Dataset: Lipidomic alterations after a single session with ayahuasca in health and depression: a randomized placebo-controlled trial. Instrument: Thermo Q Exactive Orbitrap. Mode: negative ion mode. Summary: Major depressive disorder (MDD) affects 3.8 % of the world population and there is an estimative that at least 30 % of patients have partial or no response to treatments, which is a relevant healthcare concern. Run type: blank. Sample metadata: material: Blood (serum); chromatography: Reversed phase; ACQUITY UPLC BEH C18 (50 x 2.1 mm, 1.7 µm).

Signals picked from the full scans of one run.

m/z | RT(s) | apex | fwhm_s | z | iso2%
114.936 | 229 | 8.9e4 | 42 | - | -
509.812 | 229 | 6.7e4 | 4 | - | -
141.026 | 230 | 9.7e4 | 29 | - | -
246.994 | 230 | 8.4e4 | 18 | - | -
257.140 | 230 | 8.3e4 | 61 | - | -
436.858 | 230 | 7.5e4 | 21 | - | -
217.022 | 230 | 7.4e4 | 11 | - | -
470.261 | 230 | 6.7e4 | 21 | - | -
472.917 | 230 | 6.6e4 | 14 | - | -
156.952 | 230 | 6.7e4 | 23 | - | -
493.338 | 230 | 6.4e4 | 5 | - | -
254.906 | 230 | 6.4e4 | 21 | - | -
433.955 | 231 | 1.4e5 | 189 | - | -
169.017 | 231 | 7.4e4 | 20 | - | -
410.162 | 231 | 7.3e4 | 15 | - | -
240.945 | 231 | 6.9e4 | 29 | - | -
146.971 | 232 | 1.9e5 | 63 | - | -
356.977 | 232 | 1.1e5 | 72 | - | -
376.891 | 232 | 9.2e4 | 39 | - | -
155.008 | 232 | 7.8e4 | 39 | - | -
178.015 | 232 | 7.0e4 | 8 | - | -
167.071 | 232 | 6.9e4 | 44 | - | -
139.076 | 232 | 6.4e4 | 4 | - | -
361.012 | 233 | 7.6e4 | 15 | - | -
169.123 | 233 | 7.3e4 | 14 | - | -
243.160 | 233 | 7.0e4 | 8 | - | -
329.160 | 233 | 7.0e4 | 7 | - | -
214.833 | 233 | 6.4e4 | 6 | - | -
141.012 | 234 | 2.9e5 | 24 | - | -
116.080 | 234 | 8.1e4 | 37 | - | -
191.056 | 234 | 7.1e4 | 19 | - | -
153.092 | 234 | 6.6e4 | 12 | - | -
547.863 | 235 | 1.2e5 | 12 | - | -
227.129 | 235 | 1.0e5 | 119 | - | -
136.936 | 235 | 8.6e4 | 12 | - | -
227.092 | 235 | 8.2e4 | 25 | - | -
375.166 | 235 | 6.3e4 | 11 | - | -
253.144 | 235 | 6.3e4 | 22 | - | -
330.902 | 235 | 6.3e4 | 21 | - | -
317.160 | 235 | 9.6e4 | 87 | - | -
490.873 | 235 | 9.0e4 | 30 | - | -
426.853 | 235 | 8.2e4 | 13 | - | -
401.218 | 235 | 7.0e4 | 9 | - | -
142.975 | 235 | 6.8e4 | 4 | - | -
467.313 | 236 | 2.0e5 | 21 | - | -
125.900 | 236 | 1.6e5 | 14 | - | -
471.882 | 236 | 7.8e4 | 18 | - | -
654.808 | 236 | 7.6e4 | 16 | - | -
146.919 | 236 | 7.1e4 | 10 | - | -
122.025 | 236 | 6.7e4 | 7 | - | -
313.165 | 236 | 6.2e4 | 21 | - | -
248.080 | 237 | 1.4e5 | 6 | - | -
406.936 | 237 | 9.5e4 | 33 | - | -
534.820 | 237 | 6.3e4 | 9 | - | -
412.824 | 238 | 7.0e4 | 6 | - | -
470.285 | 238 | 1.0e5 | 6 | - | -
182.950 | 238 | 6.2e4 | 8 | - | -
270.899 | 239 | 1.5e5 | 221 | - | -
452.873 | 239 | 8.9e4 | 28 | - | -
367.886 | 240 | 9.9e4 | 78 | - | -
376.944 | 240 | 8.2e4 | 52 | - | -
334.993 | 240 | 8.0e4 | 89 | - | -
141.011 | 240 | 3.2e5 | 20 | - | -
451.875 | 240 | 1.7e5 | 13 | - | -
241.145 | 240 | 9.2e4 | 27 | - | -
550.840 | 240 | 8.0e4 | 23 | - | -
357.975 | 240 | 8.0e4 | 10 | - | -
418.913 | 240 | 7.0e4 | 25 | - | -
432.833 | 240 | 6.9e4 | 6 | - | -
396.146 | 240 | 6.7e4 | 4 | - | -
520.242 | 240 | 6.6e4 | 4 | - | -
171.020 | 241 | 7.9e4 | 14 | - | -
257.240 | 241 | 7.1e4 | 9 | - | -
153.092 | 242 | 8.4e4 | 7 | - | -
301.011 | 242 | 8.2e4 | 28 | - | -
240.945 | 242 | 8.0e4 | 15 | - | -
614.984 | 242 | 7.8e4 | 20 | - | -
165.056 | 242 | 7.0e4 | 17 | - | -
172.965 | 242 | 6.4e4 | 17 | - | -
167.071 | 242 | 6.4e4 | 14 | - | -
299.150 | 243 | 8.2e4 | 25 | - | -
243.953 | 243 | 7.9e4 | 12 | - | -
387.202 | 243 | 6.2e4 | 13 | - | -
149.061 | 243 | 7.5e4 | 56 | - | -
131.061 | 243 | 7.5e4 | 31 | - | -
249.150 | 243 | 7.4e4 | 12 | - | -
146.918 | 245 | 9.9e4 | 43 | - | -
175.098 | 245 | 8.9e4 | 58 | - | -
217.021 | 245 | 6.6e4 | 9 | - | -
197.118 | 245 | 6.5e4 | 6 | - | -
339.290 | 245 | 6.4e4 | 17 | - | -
245.103 | 245 | 6.2e4 | 26 | - | -
146.960 | 245 | 2.1e5 | 33 | - | -
189.007 | 245 | 8.8e4 | 19 | - | -
301.129 | 245 | 6.6e4 | 7 | - | -
169.123 | 246 | 6.3e4 | 6 | - | -
435.861 | 247 | 1.1e5 | 94 | - | -
127.076 | 247 | 8.8e4 | 29 | - | -
227.092 | 247 | 7.3e4 | 20 | - | -
140.974 | 248 | 1.3e5 | 18 | - | -
270.252 | 248 | 9.4e4 | 9 | - | -
358.951 | 248 | 8.6e4 | 10 | - | -
113.024 | 248 | 8.0e4 | 55 | - | -
493.339 | 248 | 7.4e4 | 3 | - | -
136.017 | 248 | 7.1e4 | 4 | - | -
136.936 | 248 | 6.8e4 | 18 | - | -
257.240 | 248 | 6.6e4 | 15 | - | -
282.252 | 248 | 9.3e4 | 7 | - | -
520.242 | 248 | 7.7e4 | 5 | - | -
271.228 | 248 | 6.9e4 | 25 | - | -
470.828 | 248 | 6.3e4 | 17 | - | -
199.053 | 249 | 6.2e4 | 25 | - | -
217.087 | 250 | 1.0e5 | 6 | - | -
183.005 | 250 | 9.7e4 | 30 | - | -
147.014 | 250 | 8.7e4 | 32 | - | -
257.103 | 250 | 7.6e4 | 16 | - | -
217.017 | 251 | 1.1e5 | 10 | - | -
229.144 | 251 | 7.4e4 | 28 | - | -
355.011 | 251 | 9.0e4 | 42 | - | -
521.237 | 251 | 7.5e4 | 4 | - | -
197.118 | 251 | 6.7e4 | 8 | - | -
415.887 | 251 | 6.6e4 | 4 | - | -
304.964 | 252 | 1.0e5 | 20 | - | -
329.160 | 252 | 7.6e4 | 27 | - | -
141.012 | 253 | 3.1e5 | 19 | - | -
216.919 | 253 | 1.1e5 | 17 | - | -
285.207 | 253 | 7.9e4 | 7 | - | -
214.969 | 253 | 6.1e4 | 6 | - | -
140.972 | 253 | 1.7e5 | 39 | - | -
332.884 | 253 | 9.2e4 | 33 | - | -
375.166 | 253 | 6.8e4 | 7 | - | -
128.005 | 253 | 6.4e4 | 12 | - | -
147.946 | 254 | 6.5e4 | 20 | - | -
276.931 | 254 | 6.4e4 | 4 | - | -
139.023 | 256 | 9.1e4 | 15 | - | -
327.181 | 256 | 8.7e4 | 26 | - | -
169.936 | 256 | 7.9e4 | 21 | - | -
141.027 | 256 | 7.5e4 | 7 | - | -
254.907 | 256 | 6.7e4 | 8 | - | -
246.994 | 256 | 8.2e4 | 32 | - | -
171.020 | 257 | 1.0e5 | 13 | - | -
241.181 | 257 | 9.1e4 | 52 | - | -
153.092 | 257 | 7.2e4 | 7 | - | -
294.942 | 257 | 6.9e4 | 26 | - | -
345.155 | 257 | 6.5e4 | 9 | - | -
206.981 | 257 | 6.3e4 | 9 | - | -
654.808 | 258 | 7.6e4 | 18 | - | -
436.858 | 258 | 6.5e4 | 7 | - | -
146.961 | 259 | 1.1e5 | 4 | - | -
117.929 | 259 | 8.0e4 | 37 | - | -
614.984 | 259 | 7.3e4 | 13 | - | -
352.857 | 259 | 6.4e4 | 5 | - | -
336.952 | 259 | 9.7e4 | 36 | - | -
146.918 | 259 | 9.7e4 | 75 | - | -
136.017 | 259 | 6.8e4 | 5 | - | -
163.896 | 259 | 6.7e4 | 7 | - | -
301.078 | 260 | 7.7e4 | 15 | - | -
283.155 | 260 | 6.9e4 | 9 | - | -
141.011 | 261 | 3.1e5 | 18 | - | -
230.935 | 261 | 8.1e4 | 35 | - | -
410.162 | 261 | 8.0e4 | 6 | - | -
548.257 | 261 | 8.0e4 | 6 | - | -
172.106 | 261 | 1.0e5 | 31 | - | -
494.828 | 261 | 9.4e4 | 92 | - | -
452.873 | 261 | 7.9e4 | 9 | - | -
257.140 | 262 | 8.4e4 | 14 | - | -
534.820 | 262 | 7.0e4 | 8 | - | -
125.900 | 263 | 1.7e5 | 23 | - | -
329.959 | 263 | 7.3e4 | 12 | - | -
320.997 | 263 | 6.9e4 | 6 | - | -
141.056 | 263 | 6.5e4 | 16 | - | -
300.912 | 263 | 6.5e4 | 17 | - | -
216.993 | 264 | 2.8e5 | 79 | - | -
216.994 | 264 | 2.2e5 | 37 | - | -
213.077 | 264 | 6.4e4 | 10 | - | -
491.245 | 265 | 8.8e4 | 17 | - | -
538.349 | 265 | 8.8e4 | 6 | - | -
361.012 | 265 | 8.5e4 | 34 | - | -
222.977 | 265 | 8.4e4 | 4 | - | -
123.056 | 265 | 8.0e4 | 28 | - | -
357.192 | 265 | 7.6e4 | 21 | - | -
142.012 | 265 | 7.1e4 | 3 | - | -
251.148 | 265 | 6.9e4 | 18 | - | -
141.062 | 266 | 1.7e5 | 17 | - | -
141.026 | 266 | 8.7e4 | 18 | - | -
257.239 | 266 | 8.0e4 | 5 | - | -
396.146 | 267 | 1.0e5 | 39 | - | -
117.019 | 267 | 8.0e4 | 19 | - | -
367.886 | 267 | 7.8e4 | 20 | - | -
169.123 | 267 | 6.7e4 | 6 | - | -
225.149 | 267 | 7.6e4 | 14 | - | -
188.972 | 267 | 7.5e4 | 17 | - | -
139.023 | 268 | 8.0e4 | 12 | - | -
132.868 | 269 | 3.1e5 | 308 | - | -
125.900 | 269 | 1.5e5 | 8 | - | -
276.931 | 269 | 8.4e4 | 14 | - | -
343.176 | 269 | 6.7e4 | 14 | - | -
221.999 | 270 | 1.0e5 | 15 | - | -
199.053 | 270 | 7.3e4 | 9 | - | -
146.972 | 270 | 2.3e5 | 71 | - | -
